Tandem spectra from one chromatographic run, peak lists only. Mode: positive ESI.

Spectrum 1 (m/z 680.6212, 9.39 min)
{"m_z": [680.6235, 663.4542, 607.3911, 551.3303, 495.2658, 439.2025], "I": [100, 44, 11, 7, 6, 1]}

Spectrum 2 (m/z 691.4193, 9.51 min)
{"m_z": [691.4189, 413.2670, 301.1410], "I": [39, 100, 32]}

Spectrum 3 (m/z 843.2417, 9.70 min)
{"m_z": [764.8839, 723.4706, 429.1025, 374.1044, 373.0969, 372.1034, 372.0908, 371.0997, 357.0729, 356.0721, 355.0941, 355.0723, 355.0580, 341.0140, 297.0819, 282.0512, 281.0462, 223.0733], "I": [29, 70, 86, 20, 47, 37, 20, 100, 23, 88, 29, 59, 20, 48, 60, 26, 67, 75]}

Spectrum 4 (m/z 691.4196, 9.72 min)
{"m_z": [691.4180, 413.2673, 301.1403], "I": [37, 100, 34]}

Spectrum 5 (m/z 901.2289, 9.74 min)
{"m_z": [901.2343, 898.3533, 865.5982, 865.5598, 841.5008, 841.4128, 841.0497, 840.8409, 783.6056, 737.4470, 613.8957, 612.8868, 611.8835, 598.7899, 597.7805, 596.7706, 595.7653, 254.3202, 253.3146], "I": [100, 1, 1, 1, 1, 1, 1, 1, 1, 2, 3, 13, 2, 1, 10, 14, 4, 1, 1]}

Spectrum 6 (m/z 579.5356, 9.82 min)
{"m_z": [579.5352, 301.1420], "I": [32, 100]}

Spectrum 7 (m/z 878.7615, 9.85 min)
{"m_z": [878.7578, 861.0149, 860.8513, 843.8126, 842.8538, 819.4169, 818.8352, 818.7261, 818.5554, 774.8637, 774.7924, 676.5453, 579.4942, 519.1478, 519.1283, 504.1073, 503.1139, 446.1226, 445.1201, 430.0937, 429.0905, 372.1031, 371.1020, 356.0688, 355.0710, 342.0200, 341.0223, 326.9767, 297.0843, 295.1000, 282.0510, 281.0499, 267.9906, 266.9987, 223.0618, 207.0303], "I": [100, 3, 2, 3, 2, 2, 1, 2, 3, 3, 3, 2, 3, 2, 2, 1, 2, 6, 12, 5, 16, 9, 34, 8, 34, 2, 9, 1, 5, 2, 3, 12, 2, 5, 8, 2]}

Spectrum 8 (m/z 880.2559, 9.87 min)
{"m_z": [880.2607, 844.4075, 820.4991, 820.4415, 820.0322, 811.7443, 773.5825, 773.5402, 761.5248, 761.4986, 701.2842, 447.1143, 446.1203, 445.1157, 432.0963, 431.0982, 430.0795, 429.0939, 373.1033, 373.0907, 372.0976, 371.1019, 357.0721, 356.0773, 355.0688, 341.0211, 283.0520, 282.0453, 281.0643, 281.0477, 267.0039, 223.0617, 207.0286], "I": [100, 10, 5, 40, 10, 5, 7, 5, 5, 7, 4, 7, 10, 16, 6, 9, 8, 21, 13, 5, 15, 29, 22, 19, 16, 14, 7, 4, 6, 13, 5, 6, 7]}

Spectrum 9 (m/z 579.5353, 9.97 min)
{"m_z": [579.5322, 301.1410], "I": [29, 100]}

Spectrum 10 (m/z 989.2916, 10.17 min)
{"m_z": [989.2856, 908.5298, 888.2333, 577.1236, 519.1390, 503.1083, 445.1192, 429.0882, 415.0368, 372.1032, 371.1018, 356.0709, 355.0703, 341.0183, 297.0818, 281.0510, 266.9976, 223.0629, 221.0840, 207.0299], "I": [100, 1, 4, 1, 3, 6, 20, 18, 2, 1, 36, 1, 33, 10, 4, 10, 4, 3, 2, 1]}

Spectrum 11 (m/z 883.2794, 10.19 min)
{"m_z": [883.2782, 613.8917, 612.8855, 611.8803, 610.8768, 609.8654, 581.8356, 580.8299, 579.8232, 578.8171, 577.8116], "I": [100, 2, 5, 8, 9, 1, 4, 10, 15, 16, 2]}

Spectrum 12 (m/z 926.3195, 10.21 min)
{"m_z": [926.3203, 917.3170, 908.4312, 908.4002, 908.0909, 896.2145, 894.9073, 890.0793, 888.4042, 888.3748, 866.6241, 866.5829, 866.5547, 866.4848, 866.4147, 866.3495, 866.2415, 866.0989, 865.6119, 857.3932, 844.3976, 822.3746, 786.6024, 783.6482, 783.6237, 750.6559, 744.4646, 671.3819, 579.5586, 579.5345, 529.3264, 495.4138, 467.3815, 59.0618], "I": [100, 1, 1, 1, 1, 1, 1, 1, 1, 1, 1, 3, 2, 1, 2, 1, 1, 1, 2, 1, 1, 1, 1, 1, 2, 1, 2, 1, 1, 2, 1, 2, 1, 3]}

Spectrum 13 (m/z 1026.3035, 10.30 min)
{"m_z": [1026.2959, 1023.0729, 1023.0051, 1017.4330, 1017.2867, 990.1805, 966.3241, 966.2198, 949.7225, 908.2814, 799.1672, 577.1367, 519.1729, 519.1220, 503.1128, 446.1188, 445.1198, 430.0959, 429.0841, 415.0368, 372.1026, 371.1023, 369.1098, 356.0749, 355.0729, 341.0202, 326.9688, 324.9827, 297.0803, 295.1040, 282.0543, 281.0525, 266.9983, 223.0616, 221.0857, 207.0314], "I": [100, 2, 3, 1, 1, 1, 2, 1, 1, 7, 1, 1, 1, 2, 6, 2, 17, 2, 15, 1, 1, 33, 1, 3, 31, 10, 1, 1, 3, 1, 1, 10, 3, 3, 2, 2]}

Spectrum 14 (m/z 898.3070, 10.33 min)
{"m_z": [898.3018, 862.4960, 838.5379, 613.8861, 612.8896, 611.9045, 611.8799, 610.8710, 609.8689, 597.8726, 596.8705, 596.8472, 595.8492, 594.8461, 593.8395, 592.8295], "I": [100, 1, 1, 1, 3, 1, 3, 7, 7, 2, 3, 2, 10, 13, 10, 1]}

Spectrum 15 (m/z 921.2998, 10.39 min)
{"m_z": [921.3038, 918.3658, 633.8602, 632.8538, 617.9043, 616.9010, 615.8983, 614.8953, 613.8910, 612.8850, 611.8781], "I": [100, 1, 1, 1, 1, 17, 19, 12, 4, 1, 1]}

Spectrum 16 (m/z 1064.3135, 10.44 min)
{"m_z": [1064.3033, 1023.2392, 1022.3235, 1020.2469, 1004.2869, 1004.2318, 979.2317, 924.3633, 924.3106, 922.3077, 921.2975, 920.3494, 920.2972, 920.2643, 919.3877, 919.2798, 919.2461, 918.3718, 918.3141, 918.2694, 916.3160, 614.9161, 613.8976, 613.8704, 611.8615, 446.1094, 445.1187, 429.0888, 372.1040, 371.1053, 357.0572, 356.0775, 356.0581, 355.0699, 341.0167, 281.0545], "I": [100, 1, 1, 2, 8, 1, 1, 2, 14, 16, 22, 1, 3, 1, 1, 3, 1, 2, 2, 1, 1, 1, 2, 1, 1, 1, 4, 2, 2, 5, 1, 1, 1, 7, 2, 1]}

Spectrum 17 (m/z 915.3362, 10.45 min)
{"m_z": [915.3328, 912.4056, 614.8943, 613.8928, 612.8859, 611.8801, 610.8732, 609.8674], "I": [100, 1, 3, 17, 38, 52, 50, 8]}

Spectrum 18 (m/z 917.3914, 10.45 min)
{"m_z": [914.4174, 614.8962, 613.8920, 612.8854, 611.8809, 610.8992], "I": [3, 16, 78, 100, 24, 3]}

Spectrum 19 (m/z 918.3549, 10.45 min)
{"m_z": [918.3506, 915.4169, 615.8983, 614.8986, 613.8912, 612.8857, 611.9329, 611.8835], "I": [100, 3, 2, 23, 73, 23, 2, 2]}

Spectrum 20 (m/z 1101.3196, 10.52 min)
{"m_z": [1101.3153, 939.3499, 520.1532, 519.1404, 504.1091, 503.1082, 447.1183, 446.1233, 445.1222, 431.0898, 430.0910, 429.0893, 415.0356, 373.0980, 372.1025, 371.1015, 357.0644, 356.0728, 355.0705, 342.0163, 341.0200, 297.0807, 282.0518, 281.0512, 266.9987, 223.0624, 221.0868, 207.0337], "I": [100, 1, 1, 2, 1, 3, 2, 4, 11, 1, 4, 11, 1, 2, 6, 19, 2, 5, 19, 1, 5, 2, 1, 6, 3, 1, 1, 1]}

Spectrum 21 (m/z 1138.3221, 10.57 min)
{"m_z": [1138.3207, 520.1436, 519.1371, 504.1122, 503.1065, 447.1231, 446.1223, 445.1177, 431.0907, 430.0913, 429.0897, 415.0380, 373.1004, 372.1052, 371.1008, 369.1281, 357.0626, 356.0697, 355.0703, 342.0190, 341.0181, 297.0817, 282.0531, 281.0507, 266.9995, 223.0619, 221.0837], "I": [100, 1, 1, 1, 3, 1, 3, 10, 1, 3, 9, 1, 2, 5, 18, 1, 1, 4, 15, 1, 5, 1, 1, 5, 3, 1, 1]}

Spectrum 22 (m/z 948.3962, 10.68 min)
{"m_z": [948.3972, 645.9694, 645.9444, 644.9435, 643.9379, 642.9443, 642.9199, 613.8898, 612.8847, 611.8726], "I": [100, 1, 3, 14, 17, 1, 1, 3, 7, 6]}

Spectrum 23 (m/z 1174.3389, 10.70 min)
{"m_z": [1174.3340, 1156.3759, 1144.5120, 1121.1576, 1116.8494, 1114.3838, 1114.2001, 519.1350, 445.1165, 429.0861, 371.1011, 355.0832, 355.0660, 341.0238, 281.0546, 221.0852], "I": [100, 11, 8, 8, 5, 5, 5, 14, 18, 27, 46, 8, 27, 20, 13, 1]}

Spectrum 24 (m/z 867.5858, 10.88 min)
{"m_z": [865.0523, 582.1202, 580.5385, 579.5344, 578.6936, 253.2534], "I": [3, 2, 100, 83, 3, 4]}

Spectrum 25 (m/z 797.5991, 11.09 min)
{"m_z": [797.6083, 755.5971, 755.5714, 746.4891, 737.5789, 369.3522, 369.2316, 309.2069, 229.1980], "I": [45, 3, 3, 2, 100, 58, 14, 8, 2]}

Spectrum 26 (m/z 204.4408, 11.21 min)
{"m_z": [188.0711, 187.9797, 187.1316, 187.0969, 186.9930, 169.9671, 169.1199, 169.0848, 163.9706, 162.9763, 161.0928, 151.0724, 149.0225, 146.1515, 145.9666, 145.0553, 144.0322, 141.0914, 131.9615, 127.9555, 123.0802, 121.0327, 105.0718, 103.9549, 103.1330, 103.0961, 102.9685, 95.0856, 85.9455, 81.0708, 62.9310], "I": [2, 5, 7, 22, 66, 100, 5, 34, 2, 3, 4, 10, 9, 3, 2, 2, 4, 5, 3, 57, 22, 3, 2, 16, 2, 3, 4, 7, 8, 3, 4]}

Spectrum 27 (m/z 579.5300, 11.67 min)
{"m_z": [579.5365, 301.1418], "I": [10, 100]}

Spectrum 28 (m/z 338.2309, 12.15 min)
{"m_z": [321.3167, 321.2733, 303.3046, 280.0956, 279.1591, 278.9415, 277.9576, 256.2628, 149.0231, 88.1122, 60.0827, 60.0651, 59.0624], "I": [5, 4, 3, 3, 7, 2, 2, 3, 7, 3, 22, 18, 100]}

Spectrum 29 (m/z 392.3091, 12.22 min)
{"m_z": [280.1632, 279.1584, 262.1513, 168.0369, 167.0336, 150.0262, 149.0229, 113.1323, 71.0868, 57.0723], "I": [8, 5, 3, 7, 15, 50, 100, 2, 3, 2]}

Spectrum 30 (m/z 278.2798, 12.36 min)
{"m_z": [261.2450, 243.1229, 218.0693, 218.0336, 205.0858, 200.9696, 158.0120, 149.0229, 121.0288, 104.9920, 98.9755], "I": [3, 3, 12, 5, 48, 3, 83, 100, 3, 3, 33]}

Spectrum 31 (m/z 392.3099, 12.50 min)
{"m_z": [280.1629, 279.1590, 262.1528, 168.0372, 167.0333, 150.0263, 149.0231, 113.1327, 71.0868, 57.0723], "I": [9, 5, 3, 7, 14, 50, 100, 3, 3, 2]}

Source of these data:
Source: Homo sapiens
Material: lipid standards
Run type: standard
Method: reversed-phase LC-MS positive mode QTOF
Dataset: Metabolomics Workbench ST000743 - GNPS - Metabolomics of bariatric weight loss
